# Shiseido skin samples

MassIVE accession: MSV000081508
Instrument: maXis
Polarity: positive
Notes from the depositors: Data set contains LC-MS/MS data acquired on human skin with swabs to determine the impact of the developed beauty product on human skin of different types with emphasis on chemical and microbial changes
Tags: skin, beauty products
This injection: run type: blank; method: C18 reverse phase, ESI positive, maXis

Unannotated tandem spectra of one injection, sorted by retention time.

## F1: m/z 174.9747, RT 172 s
120.952 (75.5)
148.046 (12.7)
156.977 (100.0)
157.021 (79.4)

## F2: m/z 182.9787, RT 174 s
84.962 (18.2)
125.988 (16.8)
141.957 (18.0)
141.970 (16.4)
152.952 (23.4)
159.967 (100.0)
162.004 (32.0)

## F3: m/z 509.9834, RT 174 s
145.059 (5.1)
168.977 (22.0)
229.922 (17.4)
321.913 (5.1)
321.941 (24.0)
323.786 (20.6)
333.980 (36.6)
337.184 (5.1)
344.878 (21.7)
387.027 (7.4)
395.990 (16.3)
398.786 (20.9)
410.948 (15.4)
411.847 (35.1)
419.851 (12.6)
423.780 (9.4)
434.777 (15.1)
448.876 (16.6)
474.771 (15.4)
478.327 (15.7)
485.078 (18.6)
488.189 (20.9)
492.850 (11.4)
492.912 (16.0)
498.488 (62.3)
498.661 (22.3)
499.001 (30.3)
499.494 (26.6)
507.498 (100.0)
507.543 (42.6)
507.991 (52.3)

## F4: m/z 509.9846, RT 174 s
251.865 (3.4)
362.911 (9.7)
365.363 (12.4)
377.864 (9.3)
384.876 (19.2)
389.816 (20.0)
396.843 (15.6)
416.976 (10.8)
423.302 (16.0)
433.904 (11.2)
448.873 (11.8)
451.483 (26.0)
460.532 (16.2)
462.162 (17.1)
463.831 (20.3)
466.143 (16.7)
482.890 (11.0)
490.820 (13.5)
496.176 (11.2)
497.472 (3.8)
498.485 (30.4)
507.502 (100.0)
508.002 (81.0)

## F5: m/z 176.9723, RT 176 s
89.058 (71.9)
130.084 (42.5)
133.960 (79.2)
147.024 (100.0)
158.970 (36.0)

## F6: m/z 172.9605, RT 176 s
121.036 (100.0)
144.097 (63.1)
149.939 (59.0)

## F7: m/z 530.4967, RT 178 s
195.247 (7.3)
280.888 (29.7)
295.807 (21.2)
296.983 (28.2)
311.862 (10.8)
339.707 (18.5)
339.730 (25.5)
340.838 (31.7)
342.915 (25.9)
375.353 (43.6)
377.886 (22.8)
385.250 (16.2)
385.374 (22.8)
395.484 (59.9)
426.438 (52.5)
426.833 (28.6)
428.870 (4.2)
445.841 (18.5)
452.956 (10.0)
468.862 (25.1)
481.110 (24.7)
482.940 (29.3)
483.820 (37.1)
507.488 (100.0)
508.813 (12.7)

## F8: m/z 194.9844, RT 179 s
142.984 (19.2)
158.954 (11.9)
158.987 (6.0)
170.976 (16.8)
174.993 (17.2)
175.937 (13.6)
176.978 (83.6)
177.978 (14.6)
194.988 (100.0)

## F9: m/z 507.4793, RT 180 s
140.959 (13.8)
247.939 (65.4)
250.908 (43.1)
255.729 (13.8)
259.934 (49.2)
266.949 (77.7)
266.973 (63.0)
276.851 (69.2)
325.846 (57.7)
339.981 (69.2)
362.780 (76.1)
362.848 (34.6)
395.906 (40.8)
402.859 (66.1)
420.835 (76.9)
432.853 (41.5)
436.807 (66.1)
441.844 (8.5)
454.911 (18.5)
456.826 (60.8)
464.842 (53.1)
465.252 (52.3)
488.497 (43.1)
498.490 (100.0)

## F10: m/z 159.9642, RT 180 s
100.928 (76.6)
131.976 (100.0)
147.966 (81.9)

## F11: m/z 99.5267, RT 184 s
88.020 (100.0)
90.525 (39.9)
91.026 (38.9)
97.527 (39.6)

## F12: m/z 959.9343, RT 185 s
430.880 (82.7)
548.259 (29.6)
623.121 (22.2)
658.394 (80.2)
690.228 (14.8)
730.776 (100.0)
735.781 (70.3)
736.724 (16.0)
870.822 (97.5)
879.794 (65.4)
957.971 (80.2)

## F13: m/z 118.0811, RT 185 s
116.971 (19.4)
118.035 (16.2)
118.086 (100.0)

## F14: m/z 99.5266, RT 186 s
80.991 (92.4)
88.022 (73.6)
97.005 (67.9)
97.027 (100.0)

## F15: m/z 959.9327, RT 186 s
394.905 (23.7)
419.693 (77.6)
513.960 (60.5)
662.699 (38.2)
677.975 (56.6)
683.402 (23.7)
718.698 (100.0)
722.644 (22.4)
764.654 (63.1)
777.142 (88.1)
812.525 (42.1)
820.654 (72.4)
955.443 (47.4)
957.324 (51.3)
957.986 (89.5)

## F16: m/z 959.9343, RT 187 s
569.771 (75.0)
586.736 (73.8)
677.997 (71.2)
697.624 (93.7)
711.308 (83.8)
771.666 (96.2)
814.667 (100.0)
846.723 (67.5)
850.754 (85.0)
864.694 (46.3)

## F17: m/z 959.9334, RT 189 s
523.740 (90.9)
545.823 (18.2)
566.951 (32.3)
633.175 (19.2)
673.710 (66.7)
702.694 (33.3)
752.828 (69.7)
820.619 (64.7)
825.983 (34.3)
871.150 (54.6)
877.673 (56.6)
883.998 (100.0)
928.846 (78.8)
951.477 (20.2)

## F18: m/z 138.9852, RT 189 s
84.959 (28.4)
84.993 (18.7)
102.969 (100.0)
120.979 (84.0)

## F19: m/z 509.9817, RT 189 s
229.923 (22.9)
247.927 (16.5)
266.952 (12.8)
292.929 (25.4)
303.891 (6.4)
306.882 (17.7)
316.847 (12.6)
336.974 (21.9)
338.857 (13.8)
339.934 (9.6)
358.958 (21.2)
388.815 (14.8)
390.856 (28.6)
392.864 (13.3)
410.927 (9.1)
411.084 (8.1)
415.352 (25.1)
426.269 (17.7)
440.346 (19.2)
449.918 (5.9)
450.068 (4.4)
460.488 (12.8)
465.890 (20.2)
474.919 (32.8)
479.205 (19.0)
480.477 (20.7)
498.493 (89.9)
498.987 (64.8)
506.468 (24.4)
506.832 (20.9)
507.442 (23.6)
507.502 (100.0)
507.997 (28.3)

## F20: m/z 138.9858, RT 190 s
84.960 (100.0)
102.971 (39.2)
120.980 (37.4)

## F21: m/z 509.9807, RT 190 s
173.166 (4.3)
174.073 (4.3)
211.939 (18.7)
250.894 (18.2)
263.818 (17.7)
285.879 (15.8)
298.853 (5.3)
320.908 (9.8)
321.934 (27.3)
332.294 (4.8)
381.757 (17.5)
401.767 (4.3)
403.949 (4.8)
404.060 (7.9)
407.890 (16.3)
410.863 (15.1)
420.366 (16.3)
428.830 (13.0)
433.943 (16.3)
435.769 (9.6)
451.317 (25.7)
456.821 (13.2)
461.980 (17.7)
473.130 (5.5)
480.981 (17.5)
489.934 (11.5)
498.492 (25.7)
499.006 (48.2)
499.499 (14.6)
500.501 (25.9)
507.499 (100.0)
508.017 (41.0)

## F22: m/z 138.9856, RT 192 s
84.960 (82.2)
102.969 (33.1)
120.979 (100.0)
121.043 (4.5)
138.989 (49.8)

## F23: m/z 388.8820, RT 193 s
172.050 (43.6)
256.931 (9.6)
290.979 (38.3)
297.834 (29.8)
303.873 (24.1)
308.979 (24.5)
310.905 (14.2)
311.916 (18.4)
314.853 (59.6)
318.861 (10.6)
331.218 (22.0)
337.395 (40.1)
350.866 (20.6)
351.077 (35.1)
352.871 (100.0)
353.871 (18.4)
354.153 (15.2)
368.884 (30.1)
369.014 (31.9)
370.881 (57.8)
374.231 (36.9)
386.889 (19.5)
387.043 (30.1)
387.197 (29.8)

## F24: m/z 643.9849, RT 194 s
169.015 (44.5)
372.869 (11.8)
376.200 (16.4)
388.889 (70.9)
403.896 (100.0)
420.819 (91.8)
437.844 (22.7)
442.722 (54.5)
480.298 (56.4)
500.144 (94.5)
502.492 (87.3)
529.144 (56.4)
530.243 (78.2)
535.219 (60.9)
607.831 (50.9)

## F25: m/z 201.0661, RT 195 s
85.939 (90.3)
153.967 (100.0)
184.971 (61.0)

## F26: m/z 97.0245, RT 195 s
78.000 (100.0)
78.996 (53.0)
95.029 (100.0)

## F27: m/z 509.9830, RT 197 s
166.027 (18.4)
215.058 (17.0)
271.950 (35.1)
272.887 (29.2)
276.943 (5.1)
306.284 (5.1)
308.345 (37.7)
319.921 (16.1)
321.939 (32.0)
331.964 (11.0)
354.380 (8.8)
360.128 (14.5)
371.687 (5.1)
376.951 (19.8)
394.827 (10.2)
433.953 (22.9)
434.969 (17.3)
439.168 (22.9)
448.864 (20.4)
452.947 (12.2)
457.814 (5.4)
470.841 (25.8)
472.848 (15.9)
476.830 (13.6)
480.460 (22.9)
491.994 (15.0)
492.823 (14.2)
498.485 (81.0)
498.590 (19.3)
506.841 (20.4)
507.500 (100.0)
507.998 (30.3)

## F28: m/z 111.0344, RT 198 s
79.018 (32.5)
87.004 (24.2)
88.023 (100.0)
97.027 (96.5)
99.013 (35.8)

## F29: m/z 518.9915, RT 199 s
169.919 (4.9)
192.050 (4.9)
228.911 (15.8)
248.924 (26.1)
291.895 (18.5)
301.894 (20.4)
320.891 (27.5)
333.414 (4.9)
333.938 (4.9)
363.159 (14.2)
392.848 (17.2)
393.822 (22.6)
395.481 (7.4)
417.821 (15.0)
417.932 (3.3)
437.526 (5.5)
444.002 (12.5)
458.326 (19.1)
466.911 (31.3)
474.822 (33.3)
474.992 (16.3)
479.343 (24.0)
483.896 (16.9)
485.984 (21.0)
498.488 (56.2)
502.538 (14.7)
507.117 (6.0)
507.499 (100.0)
507.550 (7.4)
507.986 (6.8)
508.020 (28.9)
509.932 (9.8)
509.996 (17.7)
510.515 (22.1)
517.003 (16.3)
517.038 (36.5)

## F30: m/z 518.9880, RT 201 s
160.028 (19.6)
256.961 (5.3)
258.931 (31.7)
298.901 (6.8)
320.896 (9.4)
329.978 (17.7)
330.016 (46.4)
348.800 (38.1)
353.130 (9.8)
374.865 (37.0)
397.852 (37.0)
424.474 (34.0)
432.869 (19.3)
450.229 (15.1)
451.498 (49.0)
468.154 (38.5)
472.991 (6.8)
485.525 (39.6)
507.502 (100.0)
508.017 (48.7)
508.521 (38.5)

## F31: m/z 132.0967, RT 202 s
86.097 (100.0)

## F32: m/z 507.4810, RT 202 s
150.968 (47.8)
166.025 (32.7)
175.988 (31.8)
240.857 (20.4)
245.938 (33.2)
248.924 (46.0)
250.912 (36.7)
260.972 (50.9)
303.885 (23.0)
311.890 (40.3)
320.816 (35.4)
320.913 (49.1)
329.879 (11.5)
345.158 (15.9)
349.361 (28.3)
360.373 (33.2)
364.777 (30.5)
368.872 (28.8)
372.811 (57.1)
396.814 (23.0)
410.847 (16.4)
428.848 (23.9)
433.939 (43.8)
444.907 (29.2)
446.873 (18.1)
448.823 (31.4)
451.489 (33.2)
451.962 (22.1)
464.838 (30.1)
467.153 (31.8)
489.497 (27.9)
490.865 (10.6)
492.935 (32.3)
498.494 (100.0)
499.125 (18.6)
505.696 (30.1)

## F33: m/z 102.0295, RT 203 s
79.015 (28.6)
81.519 (23.6)
88.021 (21.0)
88.258 (12.2)
97.028 (100.0)
99.529 (22.1)

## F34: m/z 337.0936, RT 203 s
242.897 (89.1)
248.937 (44.5)
260.912 (60.9)
273.718 (14.1)
276.870 (32.8)
279.171 (51.6)
299.986 (43.8)
300.886 (37.5)
303.052 (41.4)
308.889 (68.0)
310.848 (44.5)
310.913 (42.2)
317.009 (75.0)
320.903 (26.6)
322.138 (44.5)
326.919 (35.2)
337.091 (100.0)

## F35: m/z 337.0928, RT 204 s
128.071 (63.1)
183.950 (94.7)
211.962 (96.5)
237.146 (30.7)
264.878 (53.5)
267.811 (47.4)
276.887 (52.6)
279.913 (71.0)
297.207 (24.5)
306.898 (65.8)
308.911 (48.2)
319.312 (9.6)
327.394 (74.5)
333.402 (100.0)
335.150 (76.3)

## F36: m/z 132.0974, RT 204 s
86.094 (27.6)
113.965 (27.8)
132.100 (100.0)

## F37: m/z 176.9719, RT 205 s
126.169 (11.7)
140.001 (48.7)
141.960 (46.1)
149.029 (58.4)
159.970 (100.0)
160.001 (74.6)
167.039 (96.0)

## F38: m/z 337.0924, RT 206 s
87.929 (11.0)
183.904 (100.0)
184.003 (7.3)
241.073 (38.4)
254.865 (65.9)
258.905 (45.7)
266.874 (40.2)
275.177 (22.0)
275.858 (48.8)
307.217 (42.1)
307.895 (11.6)
314.892 (49.4)
321.209 (42.7)

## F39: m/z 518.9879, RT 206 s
107.086 (9.5)
112.989 (17.0)
228.908 (21.2)
233.898 (6.6)
246.917 (10.6)
247.926 (14.7)
276.135 (12.7)
285.348 (20.5)
338.904 (13.9)
350.781 (15.6)
352.930 (22.6)
375.313 (20.1)
384.954 (18.1)
394.870 (13.9)
406.838 (16.6)
425.382 (16.8)
432.978 (10.6)
451.299 (14.7)
459.316 (17.8)
463.839 (11.2)
464.512 (13.3)
471.799 (18.7)
474.897 (6.8)
493.850 (11.6)
498.494 (53.1)
498.955 (11.0)
498.993 (14.9)
500.119 (7.1)
500.787 (16.0)
507.497 (100.0)
508.400 (5.0)
509.993 (15.8)
510.500 (15.6)
516.487 (14.9)
516.798 (17.4)
517.302 (5.8)

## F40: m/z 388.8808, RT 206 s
212.915 (56.5)
238.881 (49.3)
256.882 (48.6)
271.319 (28.3)
298.875 (52.9)
305.246 (50.0)
310.922 (92.8)
314.853 (72.5)
314.964 (44.9)
316.845 (29.7)
316.935 (46.4)
317.850 (35.5)
334.861 (55.1)
334.894 (87.7)
336.883 (52.2)
337.879 (65.2)
347.872 (87.7)
350.891 (60.1)
352.871 (97.8)
354.865 (40.6)
359.261 (8.0)
361.875 (90.6)
368.892 (61.6)
370.872 (100.0)
371.873 (50.0)
386.907 (28.3)
